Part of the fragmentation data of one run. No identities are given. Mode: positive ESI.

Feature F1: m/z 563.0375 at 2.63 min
m/e;relative abundance
156.0099;55
158.0043;54
169.8155;58
211.0221;42
271.0297;51
293.0118;1000
293.1414;53
294.0157;170
295.0083;145
311.0255;97
481.2051;48
481.2620;807
482.2584;78
505.0642;42
563.0432;45

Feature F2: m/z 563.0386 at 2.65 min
m/e;relative abundance
156.0141;57
293.0132;1000
293.1024;54
294.0117;151
295.0172;48
481.2654;583
482.2570;127
483.2428;48

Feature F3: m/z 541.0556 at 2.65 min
m/e;relative abundance
156.0101;406
157.0104;44
271.0316;1000
272.0334;125
273.0282;76
459.2836;72

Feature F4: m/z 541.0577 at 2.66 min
m/e;relative abundance
89.0590;40
156.0107;360
157.0129;148
271.0317;1000
272.0325;149
273.0322;57
459.2810;61
538.2542;51

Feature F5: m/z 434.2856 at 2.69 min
m/e;relative abundance
89.0590;339
133.0852;372
177.1111;190
221.1371;60
415.2535;1000
416.2566;239
417.2594;49
432.2803;333

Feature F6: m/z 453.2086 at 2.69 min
m/e;relative abundance
175.0070;14
230.1469;16
269.7076;16
277.1118;15
365.1435;15
407.1853;24
451.1125;15
451.1637;30
451.2148;332
453.2099;1000

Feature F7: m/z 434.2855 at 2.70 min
m/e;relative abundance
89.0588;306
133.0851;363
177.1114;178
221.1375;70
415.2533;1000
416.2566;229
417.2586;53
432.2798;329

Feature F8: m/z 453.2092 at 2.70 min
m/e;relative abundance
451.2165;303
453.2098;1000

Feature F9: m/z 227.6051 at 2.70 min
m/e;relative abundance
126.0418;84
139.0504;177
145.0170;217
148.0553;211
152.0586;53
160.0539;44
161.0629;882
163.0269;272
174.0683;89
181.0402;298
182.0676;45
183.0764;397
189.0424;268
194.0688;45
196.0837;108
197.0840;45
204.0828;44
205.0901;1000
207.0519;425
225.0691;80

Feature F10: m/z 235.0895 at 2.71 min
m/e;relative abundance
89.0599;132
116.9606;56
125.0249;72
135.0280;66
138.0352;178
139.0495;48
143.9867;50
146.0337;81
146.9584;58
147.0367;227
160.0471;397
178.9982;240
182.0608;60
204.0684;72
205.0162;157
217.1080;81
218.0831;48
221.0303;52
229.8983;93
233.0496;60
235.0899;1000

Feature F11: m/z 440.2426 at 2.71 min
m/e;relative abundance
437.2350;782
438.2385;1000

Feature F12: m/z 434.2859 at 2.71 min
m/e;relative abundance
89.0588;312
133.0849;357
177.1111;196
221.1368;54
227.1035;42
415.2533;1000
416.2563;248
417.2590;53
432.2796;346

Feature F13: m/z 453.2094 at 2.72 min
m/e;relative abundance
393.2078;114
451.2151;1000
453.2093;751

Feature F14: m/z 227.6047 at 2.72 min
m/e;relative abundance
89.0572;48
104.1250;45
122.1177;70
126.0441;56
133.1003;41
139.0519;127
143.0001;45
145.0158;219
148.0562;43
161.0641;523
163.0262;203
171.0278;42
173.9826;59
183.0780;654
189.0425;346
196.0886;56
205.0355;59
205.0913;1000
207.0571;117

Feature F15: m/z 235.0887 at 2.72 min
m/e;relative abundance
119.0013;80
125.0260;171
138.0360;152
139.0314;88
139.0506;176
147.0380;504
148.0440;99
150.9884;85
159.0411;83
160.0459;125
161.0648;125
174.0632;99
179.0004;259
182.0585;197
183.0615;88
204.0706;165
205.0114;203
205.0845;147
207.0493;136
213.0765;179
229.9509;85
235.0892;1000

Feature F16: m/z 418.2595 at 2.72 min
m/e;relative abundance
87.0423;60
89.0587;973
90.0623;263
133.0847;994
134.0888;404
135.0908;45
177.1113;450
178.1145;240
179.1169;51
221.1374;121
222.1402;66
266.1653;42
328.2042;47
372.2307;87
415.2545;116
416.2563;1000
418.2628;42

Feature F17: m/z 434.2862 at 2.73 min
m/e;relative abundance
89.0588;311
133.0848;354
177.1114;193
221.1378;73
415.2531;1000
416.2567;230
417.2592;53
432.2797;352

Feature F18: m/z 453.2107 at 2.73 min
m/e;relative abundance
393.2092;139
451.2143;1000
453.2112;203

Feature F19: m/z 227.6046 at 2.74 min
m/e;relative abundance
89.0564;95
110.0704;65
122.9044;75
126.0421;138
133.0184;97
139.0537;90
145.0166;204
148.0563;196
160.0625;86
161.0649;572
162.0594;110
163.0257;507
174.0738;153
181.0372;196
183.0787;785
189.0419;125
205.0885;1000
206.0958;67
207.0210;73
207.0574;221
208.7720;90
226.0995;69

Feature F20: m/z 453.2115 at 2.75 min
m/e;relative abundance
393.2090;132
451.2144;1000
453.2138;83

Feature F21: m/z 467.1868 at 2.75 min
m/e;relative abundance
147.0811;44
170.0715;43
207.0537;47
251.0720;44
322.1018;49
349.1756;53
384.2362;44
407.0909;40
407.1928;167
465.1192;46
465.1933;1000
467.1862;904

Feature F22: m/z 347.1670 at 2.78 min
m/e;relative abundance
109.0040;23
116.0679;27
119.0677;30
133.0822;25
135.0196;28
143.0188;23
159.0218;28
161.0741;34
170.0896;36
175.0883;33
181.1249;35
187.1421;189
191.0621;32
215.1369;28
241.0093;25
271.1234;36
274.0928;39
287.1558;37
296.1759;29
311.1451;29
345.1482;89
347.1658;1000

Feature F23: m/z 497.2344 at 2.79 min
m/e;relative abundance
495.1368;18
495.2389;309
497.2348;1000

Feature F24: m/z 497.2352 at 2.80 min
m/e;relative abundance
495.2404;289
497.2356;1000

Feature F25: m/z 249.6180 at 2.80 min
m/e;relative abundance
125.0348;53
126.0454;54
139.0500;47
145.0179;186
152.0580;45
161.0649;233
163.0280;136
174.0757;74
181.0349;118
183.0770;326
189.0432;128
205.0899;399
207.0522;435
218.0988;67
227.1037;1000
233.0683;368

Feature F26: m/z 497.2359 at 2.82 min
m/e;relative abundance
437.2343;105
495.2408;1000
497.2367;575

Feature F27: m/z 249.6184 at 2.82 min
m/e;relative abundance
89.0586;114
138.0349;59
139.0498;192
145.0167;256
148.0608;67
161.0629;340
163.0278;378
167.0241;63
174.0724;221
181.0389;121
183.0785;256
189.0439;430
196.0868;82
205.0906;1000
207.0534;677
218.1000;132
221.0511;50
225.0602;82
227.1026;995
228.1048;80
233.0681;509
234.0733;139

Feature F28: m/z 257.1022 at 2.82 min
m/e;relative abundance
112.9656;52
134.9727;52
137.9881;51
147.0365;206
152.0598;50
160.0454;195
178.9992;164
182.0605;168
183.0768;58
192.9755;47
196.0829;50
197.0116;45
205.0140;133
205.0889;209
221.1187;45
225.0874;125
233.0472;52
235.0892;67
249.0350;77
250.0392;56
253.0637;70
257.1025;1000

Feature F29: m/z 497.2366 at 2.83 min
m/e;relative abundance
437.2351;112
495.2409;1000
497.2386;188

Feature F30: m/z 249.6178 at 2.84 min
m/e;relative abundance
89.0576;85
131.0264;80
133.1050;88
139.0505;145
145.0153;202
147.1096;88
152.0597;98
161.0644;395
163.0261;243
174.0714;220
176.0623;83
180.0192;83
182.0224;109
183.0776;370
189.0417;429
191.0822;88
193.0604;80
196.0851;331
205.0885;538
207.0549;873
227.1042;1000
233.0666;556

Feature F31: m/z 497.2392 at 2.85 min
m/e;relative abundance
437.2348;116
495.2404;1000
497.2383;95

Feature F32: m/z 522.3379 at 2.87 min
m/e;relative abundance
89.0588;388
133.0848;398
177.1113;200
221.1364;72
503.3055;1000
504.3088;241
505.3096;50
520.3328;980
522.3367;60

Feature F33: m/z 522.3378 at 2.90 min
m/e;relative abundance
89.0589;347
133.0850;391
177.1114;208
221.1374;74
265.1635;48
503.3063;1000
504.3096;237
505.3120;53
520.3326;965
522.3379;51

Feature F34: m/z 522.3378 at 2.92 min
m/e;relative abundance
89.0589;433
133.0849;476
177.1111;210
221.1369;70
503.3055;1000
504.3082;231
505.3120;45
520.3328;936
522.3376;51

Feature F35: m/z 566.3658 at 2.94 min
m/e;relative abundance
87.0431;41
89.0588;399
133.0847;341
177.1104;150
221.1379;40
547.3326;659
548.3353;144
564.3591;1000
566.3649;56

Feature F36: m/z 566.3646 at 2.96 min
m/e;relative abundance
89.0588;286
133.0849;296
177.1111;142
221.1369;43
547.3319;668
548.3361;162
564.3589;1000
566.3646;61

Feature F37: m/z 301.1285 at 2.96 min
m/e;relative abundance
86.0931;111
89.0592;319
90.0616;145
133.0852;151
138.0323;103
143.1152;122
147.0370;515
148.0359;221
160.0454;519
160.9860;99
181.0647;103
182.0587;300
204.0689;380
205.0160;313
219.0247;122
226.0838;126
231.0265;101
235.0864;118
249.0425;248
257.1062;200
279.1136;128
301.1296;1000

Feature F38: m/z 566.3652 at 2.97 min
m/e;relative abundance
89.0588;266
133.0850;304
177.1114;137
221.1372;48
547.3323;652
548.3362;168
564.3594;1000
566.3641;61

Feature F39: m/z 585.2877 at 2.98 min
m/e;relative abundance
525.2912;120
583.2931;1000
585.2897;969

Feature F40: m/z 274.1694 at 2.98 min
m/e;relative abundance
80.0565;221
87.0417;66
89.0586;708
91.0739;41
102.0673;111
111.0769;42
120.0748;45
124.0799;350
131.0689;42
133.0847;1000
146.1018;69
164.0987;68
177.0860;46
177.1127;365
208.1184;54
221.0642;48
221.1345;86
230.0298;42
274.1666;65

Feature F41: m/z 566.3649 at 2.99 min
m/e;relative abundance
89.0589;320
133.0848;336
177.1113;139
221.1373;47
547.3318;652
548.3353;160
564.3586;1000
566.3641;61

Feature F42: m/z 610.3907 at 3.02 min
m/e;relative abundance
89.0588;304
133.0849;326
177.1109;115
591.3586;433
592.3626;126
608.3850;1000
610.3910;61

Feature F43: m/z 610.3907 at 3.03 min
m/e;relative abundance
89.0588;214
133.0850;247
177.1108;99
591.3589;436
592.3614;127
608.3852;1000
610.3895;69

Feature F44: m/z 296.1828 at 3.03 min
m/e;relative abundance
80.0531;156
89.0587;758
90.0620;59
102.0669;338
111.0705;42
124.0803;109
133.0852;1000
134.0909;97
146.0933;171
155.0987;209
168.1039;45
177.1108;247
221.1400;48

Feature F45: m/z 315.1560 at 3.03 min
m/e;relative abundance
89.0592;30
133.0847;19
139.0541;17
145.0170;36
163.0261;17
166.0879;18
174.0688;16
183.0802;30
189.0404;16
196.0857;32
205.0915;25
207.0534;67
218.0960;36
233.0660;28
240.1078;28
251.0791;58
271.1328;28
277.0955;69
278.0980;16
293.1425;122
294.1488;24
315.1562;1000

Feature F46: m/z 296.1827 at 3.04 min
m/e;relative abundance
80.0542;157
87.0453;47
89.0590;1000
90.0617;59
102.0661;281
107.0702;47
111.0722;67
124.0795;233
133.0850;898
146.0932;117
155.0970;209
177.1119;277
221.1389;60

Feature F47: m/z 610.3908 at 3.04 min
m/e;relative abundance
89.0588;304
133.0848;299
177.1107;121
591.3588;432
592.3625;127
608.3856;1000
610.3909;65

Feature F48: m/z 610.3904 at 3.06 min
m/e;relative abundance
89.0588;210
133.0849;223
177.1115;103
591.3584;426
592.3613;123
608.3849;1000
610.3900;66

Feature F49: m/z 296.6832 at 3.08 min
m/e;relative abundance
80.0538;213
87.0459;48
89.0578;456
90.0610;60
91.0639;50
102.0671;285
107.0701;131
111.0668;81
124.0798;354
124.9321;44
133.0841;1000
155.0969;210
168.1057;79
175.0934;94
177.1080;398
179.1262;50
199.1174;112
208.1690;75
237.0730;100
239.1543;48
283.1740;44
295.1311;44

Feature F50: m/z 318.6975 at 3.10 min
m/e;relative abundance
80.0538;149
87.0426;45
89.0587;1000
102.0664;220
124.0797;166
133.0845;955
146.0937;101
155.0984;230
177.1105;402
199.1248;44
221.1372;103

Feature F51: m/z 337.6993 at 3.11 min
m/e;relative abundance
89.0589;1000
133.0840;486
144.0762;359
145.0172;139
163.0292;191
166.0885;776
177.1102;384
188.1007;431
189.0427;132
196.0849;214
207.0527;283
210.1156;287
218.0955;155
221.1386;127
232.1316;120
233.0682;183
240.1111;210
277.0984;138
293.1431;169
315.1566;673
329.1840;383
329.6920;191

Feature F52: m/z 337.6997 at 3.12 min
m/e;relative abundance
89.0591;1000
133.0843;622
144.0767;526
166.0899;716
177.1104;341
188.1030;442
196.0854;161
205.0921;101
207.0534;375
210.1165;373
221.1379;131
227.1033;100
232.1293;104
233.0707;226
249.1127;101
251.0776;296
254.1449;131
277.0968;181
293.1424;136
315.1550;478
315.6578;185
329.1880;367

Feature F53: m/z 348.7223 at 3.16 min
m/e;relative abundance
80.0527;77
89.0587;1000
102.0674;161
124.0807;117
133.0847;865
134.0878;60
144.0762;168
146.0940;67
155.0987;261
166.0896;181
177.1115;573
188.1015;109
199.1244;200
210.1148;64
221.1368;158
243.1490;49
265.1632;54
340.2089;164
347.1686;120

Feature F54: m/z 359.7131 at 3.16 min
m/e;relative abundance
89.0589;1000
133.0846;763
134.0885;88
144.0762;456
155.0980;75
163.0273;71
166.0892;628
177.1101;394
188.1011;512
207.0534;143
210.1148;281
221.1382;122
232.1275;196
233.0681;75
251.0824;69
254.1412;148
321.1187;61
329.1855;58
337.1627;86
337.6660;80
351.2001;442
351.7009;112

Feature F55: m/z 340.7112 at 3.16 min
m/e;relative abundance
80.0535;177
89.0584;1000
102.0664;174
111.0717;42
124.0799;207
133.0852;802
134.0882;60
146.0921;95
155.0985;236
164.1046;41
177.1112;378
199.1257;61
221.1356;96

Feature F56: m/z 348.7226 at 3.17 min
m/e;relative abundance
80.0528;60
89.0585;1000
102.0673;115
124.0797;122
133.0850;828
134.0879;43
144.0756;172
146.0926;43
155.0985;194
166.0894;91
177.1109;429
178.1133;59
188.1037;109
199.1240;180
221.1374;148
265.1651;74
309.1889;43
340.2081;103
340.7116;66

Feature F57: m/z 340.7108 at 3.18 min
m/e;relative abundance
80.0540;159
87.0424;86
89.0587;1000
102.0672;199
111.0715;41
124.0796;215
133.0849;865
134.0873;44
146.0931;103
155.0982;255
168.1059;44
177.1115;378
199.1236;97
221.1377;99

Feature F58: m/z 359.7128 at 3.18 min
m/e;relative abundance
89.0591;1000
90.0602;88
133.0845;689
134.0865;98
144.0759;437
163.0248;111
166.0896;532
175.0950;88
177.1122;352
188.1019;516
207.0520;145
210.1152;337
221.1360;103
232.1282;153
233.0664;98
240.1115;139
251.0788;119
254.1414;140
337.1705;159
337.6694;109
351.1997;530
351.6976;189

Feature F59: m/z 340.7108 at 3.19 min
m/e;relative abundance
80.0539;141
87.0423;64
89.0587;1000
90.0630;71
102.0667;325
111.0718;53
124.0797;227
133.0846;993
146.0935;120
155.0992;334
177.1104;517
199.1247;91
221.1371;98

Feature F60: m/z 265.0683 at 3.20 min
m/e;relative abundance
109.0983;88
117.0689;76
117.9950;56
121.0987;67
156.9899;91
189.0435;67
200.0815;82
205.0826;73
229.1368;70
241.0982;111
243.0914;100
246.1721;56
248.0958;56
265.0706;1000

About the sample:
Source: Homo sapiens
Instrument: maXis
Study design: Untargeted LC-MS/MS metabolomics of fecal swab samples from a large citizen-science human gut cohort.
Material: feces
Clinical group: healthy
Extract: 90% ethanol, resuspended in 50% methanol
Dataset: AmericanGut3K dataset
MassIVE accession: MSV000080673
